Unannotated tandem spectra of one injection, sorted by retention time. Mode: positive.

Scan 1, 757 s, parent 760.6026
vs, > 50 %	184.076 393.302
m, 5–20 %	45.946 125.008 158.164 158.962 160.029 185.075 186.090 195.101 235.093 272.124 300.879 347.215 393.109 394.315 430.145 447.357 448.232 457.300 524.370 546.967 555.718 737.940 740.545 741.969 760.593
w, ≤ 5 %	571.204

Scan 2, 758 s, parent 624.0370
vs, > 50 %	622.033
m, 5–20 %	477.991 540.009
w, ≤ 5 %	558.019

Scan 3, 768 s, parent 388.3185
vs, > 50 %	149.023
m, 5–20 %	111.042 121.025
w, ≤ 5 %	98.108 101.062 105.073 143.023 184.889 342.324 352.891

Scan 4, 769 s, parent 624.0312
vs, > 50 %	622.029
m, 5–20 %	477.988 540.004
w, ≤ 5 %	393.970

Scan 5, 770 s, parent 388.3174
vs, > 50 %	149.023
m, 5–20 %	101.059 115.967 118.880 122.019 128.042 129.052 132.075 133.927 134.978 140.003 155.002 172.097 177.161 184.887 195.067 213.082 217.003 220.888 223.127 234.903 244.209 262.078 299.836 308.084 309.953 373.224 386.359

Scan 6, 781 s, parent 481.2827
vs, > 50 %	481.282
m, 5–20 %	95.084 101.082 114.088 122.961 133.080 136.075 143.990 172.026 184.911 193.015 206.973 210.981 211.918 227.984 231.207 273.137 283.928 290.927 298.997 313.167 326.802 337.168 344.223 378.253 394.735 395.679 441.298

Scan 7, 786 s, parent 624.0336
vs, > 50 %	622.029
m, 5–20 %	477.986 540.006
w, ≤ 5 %	558.015

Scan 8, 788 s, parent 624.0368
vs, > 50 %	622.032
m, 5–20 %	477.992 540.008 558.017
w, ≤ 5 %	393.970 475.994

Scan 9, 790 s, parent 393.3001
vs, > 50 %	393.300
s, 20–50 %	149.023
m, 5–20 %	116.969 133.001 139.887 160.995 164.081 168.039 170.047 173.010 177.001 182.029 184.074 184.894 185.893 189.009 212.887 240.119 264.267 270.070 280.877 281.174 282.182 287.266 340.159 347.742 354.180 391.251

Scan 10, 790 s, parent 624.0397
vs, > 50 %	622.034
m, 5–20 %	540.010
w, ≤ 5 %	477.993 558.021

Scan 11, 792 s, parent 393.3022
vs, > 50 %	393.302
m, 5–20 %	109.065 140.005 143.006 149.025 149.137 151.033 158.997 172.989 174.992 175.988 184.075 264.276 276.204 280.159 281.176 298.142 391.370
w, ≤ 5 %	111.119 167.035 169.054 170.990 187.001 204.091 213.257 228.068 243.089 282.182

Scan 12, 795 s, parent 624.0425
vs, > 50 %	622.041
m, 5–20 %	540.016
w, ≤ 5 %	477.997 558.025

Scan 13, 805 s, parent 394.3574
vs, > 50 %	394.358
m, 5–20 %	134.100
w, ≤ 5 %	135.102 322.261 323.267 324.272

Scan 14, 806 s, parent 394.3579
vs, > 50 %	394.358
m, 5–20 %	134.100
w, ≤ 5 %	135.102 322.261 323.268 324.272

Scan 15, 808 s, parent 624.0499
vs, > 50 %	622.046
m, 5–20 %	478.003 540.020

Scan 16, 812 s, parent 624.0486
vs, > 50 %	622.045
m, 5–20 %	540.019
w, ≤ 5 %	478.003

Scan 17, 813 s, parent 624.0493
vs, > 50 %	622.046
m, 5–20 %	540.020
w, ≤ 5 %	478.002 558.031

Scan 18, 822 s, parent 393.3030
vs, > 50 %	393.302
s, 20–50 %	134.099 281.173 322.259
m, 5–20 %	60.892 99.138 106.065 109.103 135.101 145.019 149.023 150.031 158.021 165.064 171.003 184.078 184.892 199.026 206.122 242.848 266.192 282.178 290.030 306.869 341.901 347.026 354.853 391.212

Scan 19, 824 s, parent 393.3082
vs, > 50 %	393.309
s, 20–50 %	134.101
m, 5–20 %	121.032 121.104 125.096 135.109 137.064 144.985 149.026 169.038 227.163 245.934 269.112 281.180 301.748 307.169 323.271 330.346 346.238 375.258 390.382 391.220
w, ≤ 5 %	217.088 240.753 254.150 268.073 345.968 391.257

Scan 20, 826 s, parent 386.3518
vs, > 50 %	386.351
m, 5–20 %	101.065 109.066 121.014 125.103 129.056 137.131 162.049 180.847 184.174 184.895 202.126 203.916 221.069 222.235 245.102 247.091 253.114 258.957 317.790 338.349 339.201 367.363 371.332 383.340 384.150 384.329 384.458

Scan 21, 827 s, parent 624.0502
vs, > 50 %	622.046
m, 5–20 %	540.020
w, ≤ 5 %	393.981 455.999 476.003 478.003 558.029

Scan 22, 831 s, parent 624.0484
vs, > 50 %	622.046
m, 5–20 %	540.019
w, ≤ 5 %	393.981 478.001 558.029

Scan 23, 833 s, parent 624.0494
vs, > 50 %	622.046
m, 5–20 %	478.000 540.019 558.029
w, ≤ 5 %	393.982

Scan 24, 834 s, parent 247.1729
vs, > 50 %	124.090
s, 20–50 %	148.090 191.090
m, 5–20 %	46.948 98.934 107.064 124.958 125.094 127.042 143.067 149.098 164.110 165.123 165.151 166.115 176.104 177.023 188.071 189.064 189.122 190.121 204.026 204.131 205.110 207.153 212.880 213.115 230.100

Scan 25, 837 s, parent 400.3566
vs, > 50 %	400.358
m, 5–20 %	90.912 109.103 123.115 159.981 161.966 162.911 179.963 189.021 214.070 214.935 219.078 220.024 221.190 231.177 233.078 242.956 248.979 255.180 262.227 276.121 284.260 284.917 308.168 309.185 313.174 368.135 385.361

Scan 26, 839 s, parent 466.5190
vs, > 50 %	466.521
m, 5–20 %	98.982 107.959 124.073 133.979 157.076 178.062 183.046 185.104 236.089 257.177 259.077 270.301 277.171 284.805 287.169 298.344 309.064 315.138 343.210 355.193 375.229 384.882 406.331 437.303 464.182 464.307 464.395

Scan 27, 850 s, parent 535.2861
vs, > 50 %	535.285
s, 20–50 %	533.310
m, 5–20 %	107.963 125.044 138.898 158.951 160.026 174.997 191.066 255.029 258.089 261.961 282.266 286.984 299.287 301.125 309.142 329.927 331.207 343.192 371.121 377.222 390.207 409.157 410.146 411.073 448.243 509.700

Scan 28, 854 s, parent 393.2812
vs, > 50 %	393.282
s, 20–50 %	349.228
m, 5–20 %	63.059 124.085 134.088 146.901 158.952 168.033 178.897 182.885 191.022 204.135 209.791 210.053 212.999 221.137 226.951 227.133 232.127 236.129 259.202 281.207 282.171 322.235 325.160 376.265 391.197 391.256

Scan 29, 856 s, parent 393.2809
vs, > 50 %	393.281
m, 5–20 %	114.053 115.068 134.093 146.908 153.000 158.007 158.956 161.002 174.984 185.886 186.101 205.044 213.030 234.008 249.072 251.292 252.077 259.122 281.159 289.212 326.818 337.159 347.217 349.220 365.022 370.251 391.186

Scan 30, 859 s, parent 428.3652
vs, > 50 %	428.365
m, 5–20 %	138.137 146.902 158.956 168.034 170.963 205.102 211.164 212.990 230.118 233.061 262.074 263.083 321.112 327.213 343.201 373.207 412.334 413.340 426.068 426.224 426.388
w, ≤ 5 %	199.249 255.045 258.908 293.188 315.169 370.281

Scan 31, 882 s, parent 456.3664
vs, > 50 %	456.367
m, 5–20 %	106.940 135.096 141.031 153.843 176.047 178.004 184.864 184.965 189.858 193.098 198.840 200.948 204.031 291.072 303.121 321.209 323.120 341.200 341.246 343.188 367.117 410.798 417.183 420.795 422.801 430.169 443.822

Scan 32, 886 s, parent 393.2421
vs, > 50 %	393.243
m, 5–20 %	120.973 122.077 132.967 134.084 149.053 157.997 158.942 164.965 172.995 176.056 191.001 206.090 226.922 231.060 233.982 241.240 249.082 253.044 255.030 257.047 281.134 290.023 322.670 327.124 354.166 391.122 391.150

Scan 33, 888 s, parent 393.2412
vs, > 50 %	393.241
s, 20–50 %	134.074 158.939 281.131
m, 5–20 %	120.966 133.068 134.051 138.883 152.848 175.087 200.068 203.975 218.051 226.924 233.981 235.221 237.081 245.977 252.946 259.090 268.028 271.131 303.194 313.127 335.142 349.189 356.300 391.145

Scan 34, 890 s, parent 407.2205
vs, > 50 %	407.220
m, 5–20 %	134.000 134.985 149.000 162.025 162.975 176.044 203.043 205.090 208.991 216.889 217.018 217.050 226.994 228.987 260.081 273.021 276.117 281.132 282.127 295.104 296.111 302.994 325.183 341.093 363.114 391.143 405.124

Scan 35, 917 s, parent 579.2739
vs, > 50 %	579.274
s, 20–50 %	373.178 374.188
m, 5–20 %	158.942 175.963 196.962 204.035 214.084 252.987 269.008 315.153 325.182 327.183 328.189 331.097 351.083 352.735 352.854 409.136 409.426 413.163 449.152 453.143 464.856 471.103 520.456 576.248 577.298

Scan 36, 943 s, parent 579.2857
vs, > 50 %	579.286
s, 20–50 %	327.194
m, 5–20 %	146.893 150.122 155.010 183.039 215.098 217.058 241.009 249.070 273.083 297.118 305.071 310.059 325.091 326.946 328.183 331.049 373.189 374.255 408.123 409.159 415.196 519.979 522.225 576.477 576.806 577.518

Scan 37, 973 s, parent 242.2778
vs, > 50 %	142.155 242.276
s, 20–50 %	100.109 162.989 186.215
m, 5–20 %	52.967 101.115 109.074 111.038 130.155 142.108 143.158 153.055 171.101 172.981 184.201 185.205 191.020 192.998 194.996 198.103 200.984 201.011 201.122 202.014 203.106 204.996 227.143

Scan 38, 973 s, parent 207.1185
vs, > 50 %	123.961 148.081
s, 20–50 %	105.949 124.084 133.957 149.086 165.110
m, 5–20 %	104.975 107.057 110.952 122.067 122.943 122.969 124.963 125.065 130.060 135.064 137.062 137.093 149.064 150.056 161.083 164.061 164.115 182.998 189.106 190.086 192.991

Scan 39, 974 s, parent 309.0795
vs, > 50 %	186.987 229.008 268.053
s, 20–50 %	227.028 228.012 230.008 231.004 270.051
m, 5–20 %	103.953 124.083 144.976 147.073 187.991 188.983 196.983 204.012 210.004 211.002 212.001 214.007 232.010 238.006 239.001 240.006 245.042 251.027 269.050 307.309

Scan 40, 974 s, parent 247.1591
vs, > 50 %	124.083
s, 20–50 %	148.082
m, 5–20 %	107.056 125.086 149.085 165.109
w, ≤ 5 %	189.109

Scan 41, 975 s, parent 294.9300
vs, > 50 %	158.958 172.081 213.107 254.132
s, 20–50 %	131.057 173.087
m, 5–20 %	116.960 117.953 141.994 145.072 145.873 148.082 149.064 150.099 168.045 170.074 186.095 188.955 196.084 202.117 211.935 214.103 238.097 255.119 255.140 263.111 264.144 293.285

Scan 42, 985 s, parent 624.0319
vs, > 50 %	622.029
m, 5–20 %	477.987 540.005

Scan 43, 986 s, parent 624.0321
vs, > 50 %	622.029
m, 5–20 %	540.005
w, ≤ 5 %	477.990

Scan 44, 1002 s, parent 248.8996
vs, > 50 %	115.959
m, 5–20 %	106.973 113.965 118.999 121.997 124.088 126.972 133.970 135.989 139.994 148.092 149.056 151.988 156.888 164.919 165.912 171.008 173.008 175.059 175.898 183.075 190.872 193.897 196.990 201.869 203.880 219.882 238.895

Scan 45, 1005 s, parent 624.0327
vs, > 50 %	622.028
m, 5–20 %	540.005
w, ≤ 5 %	477.988 558.014

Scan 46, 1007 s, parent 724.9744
vs, > 50 %	701.957
s, 20–50 %	703.954
m, 5–20 %	230.886 238.834 241.928 265.876 277.904 284.967 304.098 334.805 383.906 458.237 506.804 562.028 564.386 582.012 602.018 619.137 622.034 637.948 676.557 681.952 683.955 702.949 704.024 711.964 713.950 721.399

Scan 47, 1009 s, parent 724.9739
vs, > 50 %	701.959 703.958
m, 5–20 %	201.123 202.895 222.898 230.899 314.900 320.868 389.907 405.969 452.839 461.726 479.718 508.958 531.695 573.823 577.748 590.300 600.651 619.953 622.013 631.639 658.118 681.949 683.948 702.967 704.951 711.958

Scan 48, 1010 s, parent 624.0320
vs, > 50 %	622.029
m, 5–20 %	477.987 540.005

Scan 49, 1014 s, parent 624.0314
vs, > 50 %	622.029
m, 5–20 %	477.989 540.004
w, ≤ 5 %	558.016

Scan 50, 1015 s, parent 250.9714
vs, > 50 %	115.959
m, 5–20 %	52.014 99.983 114.960 116.942 117.961 126.992 133.970 134.969 152.944 154.948 155.016 156.888 167.920 168.951 170.958 172.010 174.893 181.864 203.946 208.827 219.923 224.936 226.948 237.898 238.892 243.889 247.929

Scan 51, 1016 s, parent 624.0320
vs, > 50 %	622.028
m, 5–20 %	477.988 540.005
w, ≤ 5 %	558.015

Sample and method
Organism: Homo sapiens
Mass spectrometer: maXis
Study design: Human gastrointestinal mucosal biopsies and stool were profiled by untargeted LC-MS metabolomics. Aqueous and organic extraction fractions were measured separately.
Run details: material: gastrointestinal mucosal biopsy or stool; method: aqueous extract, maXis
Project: Human dataset
